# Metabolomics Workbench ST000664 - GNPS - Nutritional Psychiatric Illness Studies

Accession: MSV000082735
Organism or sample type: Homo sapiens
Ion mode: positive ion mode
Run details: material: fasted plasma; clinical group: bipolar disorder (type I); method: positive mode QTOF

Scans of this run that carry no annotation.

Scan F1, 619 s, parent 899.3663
very strong: [601.5148 / 599.4999 / 602.5188 / 600.5036]
strong: [882.7570 / 603.5317 / 604.5350 / 881.7525]
medium: [575.5007 / 625.5155]

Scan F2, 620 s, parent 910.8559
very strong: [892.8411 / 589.5157]
strong: [893.7523 / 577.5154 / 611.4998 / 637.5140]
medium: [612.6038 / 623.5004 / 613.5159 / 630.6138]

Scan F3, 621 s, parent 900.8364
very strong: [601.5103 / 603.5246 / 883.7625 / 600.5051 / 602.5208]
strong: [605.5395 / 604.5365 / 599.5012 / 577.5117 / 578.5224]

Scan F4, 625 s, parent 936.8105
very strong: [591.5286 / 854.7226]
strong: [589.5158 / 919.7703 / 637.5162 / 649.5172 / 603.5305 / 918.8491]
medium: [615.5252 / 577.5106]

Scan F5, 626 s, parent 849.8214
very strong: [576.5032 / 550.4880 / 549.4848 / 575.5001 / 578.5188 / 552.5040]
strong: [604.5359 / 577.5163 / 551.5003 / 603.5319]

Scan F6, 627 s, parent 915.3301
very strong: [915.3264 / 611.8765 / 610.8699 / 612.8823]
strong: [613.8883]
medium: [609.8645]
weak: [614.8907]

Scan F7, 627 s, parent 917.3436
very strong: [612.8812 / 917.3378 / 613.8877]
strong: [611.8773]
medium: [614.8937]

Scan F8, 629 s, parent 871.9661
very strong: [572.5755]
strong: [854.8376 / 600.6158 / 598.5862 / 575.5056 / 574.4879 / 813.6231]
medium: [576.5084 / 601.5209 / 600.5071]

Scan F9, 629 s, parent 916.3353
very strong: [916.3338 / 611.8771 / 612.8839]
strong: [613.8901]
medium: [610.8729 / 614.8939]

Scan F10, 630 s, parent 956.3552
very strong: [956.3579]
medium: [59.0633]
weak: [612.8835 / 611.8780 / 613.8940 / 100.1136 / 610.8710]

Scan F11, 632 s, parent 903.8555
very strong: [603.5253 / 604.5302 / 605.5395 / 602.5197]
strong: [606.5424 / 886.7819 / 601.5141]
medium: [630.5433 / 629.5399 / 59.0636]

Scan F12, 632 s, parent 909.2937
very strong: [909.2899]
medium: [606.8489 / 605.8378 / 607.8505 / 608.8622 / 604.8278 / 610.8752 / 609.8703 / 604.5355]
weak: [611.8861]

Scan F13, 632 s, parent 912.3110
very strong: [912.3115]
strong: [608.8586 / 609.8643 / 607.8511]
medium: [610.8717 / 611.8762 / 894.8617 / 612.8857 / 591.5355]
weak: [613.8881]

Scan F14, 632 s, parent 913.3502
very strong: [609.8653 / 608.8601 / 610.8718 / 611.8779]
strong: [612.8833]
medium: [894.8612 / 895.8599 / 613.8907 / 591.5361 / 607.8548]

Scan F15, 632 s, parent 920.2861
very strong: [615.8971 / 614.8940]
strong: [613.8907]
weak: [616.8989]

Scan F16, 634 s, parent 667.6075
very strong: [371.3582 / 370.3537]
strong: [372.3591 / 667.6108 / 369.3504]

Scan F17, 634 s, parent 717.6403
very strong: [371.3585 / 370.3548]
strong: [372.3607 / 369.3527]

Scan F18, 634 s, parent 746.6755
very strong: [746.6754 / 100.1142]
strong: [317.1786 / 184.0718 / 318.1818]
medium: [370.3523 / 595.3245 / 369.3496 / 335.1925]
weak: [369.3681]

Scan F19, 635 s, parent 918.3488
very strong: [918.3483 / 613.8893]
medium: [614.8904 / 612.8837]

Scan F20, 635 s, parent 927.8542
very strong: [628.5359 / 604.5358 / 910.7907 / 603.5323]
strong: [627.5334 / 654.5515 / 578.5203 / 630.5517 / 577.5160]
medium: [653.5471]

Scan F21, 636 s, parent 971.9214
very strong: [954.8090 / 971.9214]
medium: [954.8584 / 846.5459 / 627.5240 / 649.5085 / 936.6867 / 954.9219 / 954.6841 / 855.7093]

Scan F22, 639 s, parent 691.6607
very strong: [370.3544 / 369.3508]

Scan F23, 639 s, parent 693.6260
very strong: [371.3581 / 370.3542 / 693.6222]
strong: [372.3603 / 369.3500]

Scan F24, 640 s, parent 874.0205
very strong: [574.5881 / 575.4999]
strong: [576.4987 / 602.5194 / 856.8399 / 600.5020 / 601.5175 / 577.5148 / 856.7411 / 599.5012]

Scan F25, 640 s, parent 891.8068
very strong: [891.8105]
strong: [592.5334]
medium: [604.5334 / 591.5311 / 603.5303]
weak: [59.0635]

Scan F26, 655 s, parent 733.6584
very strong: [733.6540]
strong: [59.0632]
medium: [674.5876 / 184.0773 / 369.3423]
weak: [674.6028 / 462.2380 / 185.0845 / 195.0399]

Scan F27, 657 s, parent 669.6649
very strong: [370.3549 / 369.3510]

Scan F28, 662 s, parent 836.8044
very strong: [563.5378 / 537.5230 / 836.8010]
medium: [577.5157 / 819.7723 / 565.5552]
weak: [551.5026]

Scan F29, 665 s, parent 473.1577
very strong: [237.0827 / 195.0360]
medium: [473.1561 / 116.9682 / 279.0925]

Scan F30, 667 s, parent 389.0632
very strong: [195.0363]
strong: [116.9682]
medium: [371.0545 / 389.0679]
weak: [134.9783]

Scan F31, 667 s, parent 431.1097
very strong: [237.0829 / 195.0361]
medium: [116.9678 / 431.1110]

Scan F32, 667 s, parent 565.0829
very strong: [371.0535]
strong: [195.0354]
medium: [329.0071 / 565.0790]

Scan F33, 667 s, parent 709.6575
very strong: [709.6573 / 59.0625]
medium: [369.3465 / 370.3583]
weak: [195.0398]

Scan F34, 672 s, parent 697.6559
very strong: [398.3897 / 697.6635 / 397.3832]
strong: [59.0628]
medium: [582.5358 / 329.2341]
weak: [257.2361 / 582.5655 / 400.3979 / 371.3571]

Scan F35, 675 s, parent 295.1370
very strong: [237.0833 / 195.0362 / 116.9684]
medium: [134.9781]
weak: [295.1381]

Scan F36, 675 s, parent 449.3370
very strong: [449.3357 / 59.0627]
medium: [195.0379 / 255.0982 / 368.3465]
weak: [254.0928 / 197.0422 / 196.0356 / 389.2628]

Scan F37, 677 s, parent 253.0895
very strong: [195.0363 / 116.9683]
strong: [59.0632]
medium: [253.0890 / 134.9786]

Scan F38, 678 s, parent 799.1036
very strong: [411.0462 / 217.0179]
strong: [605.0728]
medium: [799.1034]

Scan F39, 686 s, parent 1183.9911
very strong: [1183.9850 / 429.3715]
strong: [445.3667]

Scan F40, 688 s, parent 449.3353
very strong: [449.3399 / 59.0632]
medium: [195.0381]
weak: [197.0453 / 253.0940 / 369.2966 / 196.0447 / 255.1541 / 387.0851]

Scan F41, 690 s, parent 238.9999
very strong: [238.9988 / 116.9679 / 163.0748]
strong: [197.0420 / 105.0348 / 196.0423 / 117.9727]
medium: [180.9783 / 59.0607 / 221.1599]

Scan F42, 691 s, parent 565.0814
very strong: [371.0537]
strong: [195.0362]
medium: [329.0085 / 565.0791]
weak: [310.9949]

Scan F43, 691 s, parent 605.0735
very strong: [217.0174 / 411.0446]
medium: [605.0695]

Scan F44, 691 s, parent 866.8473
very strong: [593.5816 / 866.8387 / 565.5519]
medium: [579.5309 / 849.8273 / 808.5807 / 781.5458 / 621.6204]
weak: [551.5035]

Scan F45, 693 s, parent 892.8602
very strong: [892.8618 / 593.5845 / 619.5999]
strong: [591.5675]
medium: [875.8345 / 605.5486 / 647.6323 / 577.5179 / 621.6138 / 857.7032]

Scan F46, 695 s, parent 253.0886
very strong: [195.0364 / 116.9688]
strong: [59.0637]
medium: [253.0894 / 134.9787]

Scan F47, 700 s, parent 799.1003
very strong: [411.0450]
strong: [217.0180 / 605.0750]
medium: [799.0974]

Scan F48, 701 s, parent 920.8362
very strong: [920.8381 / 623.5724]
strong: [369.3513]
medium: [647.5764 / 535.4822 / 835.6669]
weak: [903.8092 / 675.6406]

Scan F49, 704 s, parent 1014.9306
very strong: [1014.9339]
strong: [715.6569]
medium: [717.6726 / 601.5176]
weak: [603.5350 / 743.6859 / 997.8973 / 629.5505 / 689.6420]

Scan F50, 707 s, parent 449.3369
very strong: [449.3379 / 59.0632]
medium: [195.0367]
weak: [196.0406 / 197.0451 / 254.0964 / 255.0989 / 116.9681]

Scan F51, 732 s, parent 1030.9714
very strong: [1030.9669]
medium: [575.4998 / 757.7030 / 731.6879 / 733.7031 / 759.7199]
weak: [603.5323 / 935.5577]

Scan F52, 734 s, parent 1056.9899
very strong: [1056.9801]
strong: [757.7016]
medium: [759.7168 / 601.5153]
weak: [1039.9550]

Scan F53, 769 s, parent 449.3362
very strong: [449.3368 / 59.0629]
medium: [195.0321 / 196.0367 / 345.0138 / 197.0445]
weak: [238.9995 / 388.9470 / 116.9675 / 363.9776]

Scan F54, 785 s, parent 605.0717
very strong: [217.0182 / 411.0450]
medium: [605.0743]

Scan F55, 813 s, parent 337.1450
very strong: [279.0928]
strong: [337.1441 / 59.0627]
medium: [201.0467 / 195.0358 / 277.0236 / 238.0865 / 276.9557]
weak: [116.9678 / 237.0808]

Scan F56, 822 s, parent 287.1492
very strong: [287.1515 / 113.0612]
strong: [116.9685 / 270.2752 / 59.0635 / 270.2157]
medium: [128.9534 / 227.0561 / 227.0304 / 194.9973]

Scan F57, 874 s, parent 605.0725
very strong: [217.0178 / 411.0459]
medium: [605.0739]

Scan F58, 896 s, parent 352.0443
very strong: [232.9836 / 293.0049]
strong: [250.9940 / 148.8893]
medium: [146.8733 / 352.0417 / 311.0160 / 292.0248]
weak: [335.2838]

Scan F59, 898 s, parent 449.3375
very strong: [449.3403 / 59.0631]
medium: [195.0364 / 196.0415 / 361.0383 / 116.9687 / 389.1928 / 344.9487 / 387.0887]
weak: [253.0849]

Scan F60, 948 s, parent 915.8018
very strong: [915.8073]
medium: [721.4771 / 59.0632]
weak: [830.5588 / 253.0852 / 195.0396 / 721.5175 / 721.4955 / 771.4924]
